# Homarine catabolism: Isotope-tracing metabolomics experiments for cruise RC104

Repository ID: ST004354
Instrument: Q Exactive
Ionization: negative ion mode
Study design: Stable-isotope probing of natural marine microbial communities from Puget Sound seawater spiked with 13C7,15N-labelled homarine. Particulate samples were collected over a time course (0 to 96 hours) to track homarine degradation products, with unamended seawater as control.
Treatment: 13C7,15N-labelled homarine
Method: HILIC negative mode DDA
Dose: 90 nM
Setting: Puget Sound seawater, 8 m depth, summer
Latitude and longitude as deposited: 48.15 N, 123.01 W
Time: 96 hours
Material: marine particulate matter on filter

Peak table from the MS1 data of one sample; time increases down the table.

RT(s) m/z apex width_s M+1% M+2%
306 61.9415 1.7e4 9 - -
306 155.0702 1.4e4 36 - -
307 61.0357 3.7e4 23 - -
307 61.9787 2.5e4 28 - -
307 401.8980 2.2e4 31 - -
307 181.9368 1.9e4 18 - -
307 112.9843 1.4e4 6 - -
307 115.9194 1.4e4 11 - -
309 226.8296 4.9e4 36 - -
309 233.9717 4.1e4 20 - -
309 261.9591 4.0e4 36 - -
309 218.0077 1.7e4 36 - -
309 162.9388 1.6e4 15 - -
310 141.0002 8.3e4 62 - -
310 244.1297 3.2e4 89 - -
310 166.0167 1.6e4 7 - -
311 92.9999 4.4e4 24 - -
311 212.1308 3.6e4 29 - -
311 129.0180 3.3e4 54 - -
311 198.0453 2.6e4 19 - -
311 212.2382 2.1e4 13 - -
311 361.1500 1.8e4 21 - -
311 117.0544 1.4e4 9 - -
311 123.6452 1.4e4 14 - -
314 157.0147 9.0e4 154 - -
314 145.0507 3.5e4 10 - -
314 186.9575 1.6e4 57 - -
315 325.1839 3.0e4 24 - -
315 124.0003 2.3e4 7 - -
315 61.0028 1.9e4 19 - -
315 61.0024 1.7e4 83 - -
315 61.0043 1.5e4 41 - -
316 273.0758 2.4e4 32 - -
316 173.0444 1.7e4 13 - -
318 154.0862 6.8e4 114 - -
319 166.0168 2.7e4 19 - -
319 212.0254 1.7e4 77 - -
319 98.9545 1.6e4 10 - -
319 187.0602 1.5e4 31 - -
320 160.9532 1.4e4 9 - -
